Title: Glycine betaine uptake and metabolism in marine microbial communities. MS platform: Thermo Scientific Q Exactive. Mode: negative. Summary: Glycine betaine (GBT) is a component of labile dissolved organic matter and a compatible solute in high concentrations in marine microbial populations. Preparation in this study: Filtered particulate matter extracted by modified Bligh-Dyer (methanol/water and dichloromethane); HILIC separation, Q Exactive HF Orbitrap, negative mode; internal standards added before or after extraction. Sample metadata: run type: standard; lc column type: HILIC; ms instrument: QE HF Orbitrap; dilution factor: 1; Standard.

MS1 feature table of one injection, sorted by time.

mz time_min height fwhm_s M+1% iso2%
228.0194 7.88 2.4e5 49 - -
307.6777 7.88 2.4e5 40 - -
167.8508 7.90 5.2e5 47 - -
179.8437 7.90 4.3e5 23 - -
266.7346 7.90 3.4e5 18 - -
364.6489 7.90 3.4e5 16 - -
215.0740 7.90 1.7e5 92 - -
392.8199 7.91 2.8e5 22 - -
365.6498 7.91 2.2e5 16 - -
296.6886 7.93 5.8e5 7 - -
298.6864 7.93 5.6e5 4 - -
82.0399 7.93 5.2e5 4 - -
300.6839 7.93 4.5e5 5 - -
92.0242 7.93 3.4e5 26 - -
121.0509 7.93 3.0e5 6 - -
131.0353 7.93 2.8e5 5 - -
115.0027 7.93 2.5e5 5 - -
122.0349 7.93 2.3e5 16 - -
186.0780 7.93 1.9e5 23 - -
162.0666 7.93 1.9e5 11 - -
147.0667 7.93 1.9e5 11 - -
227.2016 7.93 1.3e5 20 - -
87.0076 7.93 1.1e5 22 - -
122.0844 7.94 3.2e5 16 - -
372.6476 7.94 1.9e5 10 - -
96.9107 7.94 1.3e5 8 - -
184.0854 7.96 3.9e5 10 - -
366.6481 7.96 3.7e5 16 - -
222.7646 7.96 3.4e5 37 - -
370.6475 7.96 2.8e5 18 - -
369.6470 7.96 2.3e5 15 - -
367.6485 7.96 2.2e5 16 - -
193.0502 7.96 1.6e5 11 - -
160.8422 7.97 5.5e5 18 - -
78.9119 7.97 2.2e5 15 - -
390.8218 7.97 2.0e5 23 - -
63.9995 7.97 1.9e5 70 - -
125.0346 7.97 1.2e5 17 - -
158.8443 7.99 2.9e5 18 - -
243.7656 7.99 2.1e5 26 - -
60.9671 8.00 5.6e5 7 - -
368.6478 8.00 3.2e5 16 - -
221.8957 8.00 2.6e5 15 - -
219.8976 8.00 1.2e5 11 - -
233.9322 8.00 1.1e5 6 - -
202.0114 8.00 8.1e4 11 - -
61.0170 8.02 5.9e5 5 - -
169.8489 8.03 6.5e5 48 - -
306.6784 8.03 3.4e5 37 - -
302.6828 8.03 2.8e5 28 - -
210.0591 8.03 1.4e5 7 - -
138.0187 8.05 1.5e5 22 - -
129.0911 8.05 1.4e5 14 - -
91.0290 8.06 6.3e5 6 - -
148.0508 8.06 4.3e5 5 - -
163.0617 8.06 3.7e5 6 - -
150.0664 8.06 3.6e5 8 - -
157.0511 8.06 3.0e5 8 - -
111.0553 8.06 2.9e5 7 - -
81.0446 8.06 2.4e5 4 - -
124.0506 8.06 2.3e5 5 - -
173.0822 8.06 1.4e5 10 - -
96.0080 8.06 1.3e5 35 - -
100.0393 8.06 1.3e5 13 - -
180.9886 8.06 9.1e4 4 - -
284.7335 8.08 1.7e5 23 - -
72.9919 8.08 1.5e5 7 - -
138.0663 8.08 1.5e5 10 - -
89.0232 8.11 1.5e5 11 - -
139.0156 8.11 1.4e5 13 - -
61.0062 8.17 3.5e5 8 - -
129.0548 8.19 1.9e5 13 - -
227.2016 8.22 1.6e5 13 - -
85.0283 8.23 2.2e5 17 - -
304.6806 8.25 3.6e5 46 - -
171.8471 8.27 2.7e5 12 - -
308.6764 8.27 1.6e5 20 - -
228.0141 8.33 1.7e5 23 - -
76.9688 8.34 1.1e5 16 - -
94.9919 8.38 9.1e4 10 - -
120.0555 8.39 1.6e5 8 - -
88.0028 8.39 1.2e5 28 - -
89.0232 8.39 1.2e5 16 - -
75.9934 8.41 1.6e5 12 - -
193.0502 8.41 1.3e5 5 - -
166.9567 8.41 8.8e4 5 - -
61.0268 8.42 3.1e5 9 - -
107.0240 8.42 2.5e5 6 - -
61.0023 8.44 5.8e5 7 - -
238.9485 8.44 1.3e5 9 - -
68.0130 8.45 2.7e5 16 - -
111.0553 8.45 2.0e5 14 - -
162.9593 8.45 1.3e5 22 - -
99.0188 8.45 1.2e5 32 - -
129.0911 8.47 1.6e5 10 - -
95.0240 8.47 1.3e5 11 - -
65.0134 8.49 4.9e5 12 - -
121.0509 8.49 4.2e5 9 - -
136.0507 8.49 3.8e5 8 - -
163.0618 8.49 3.4e5 31 - -
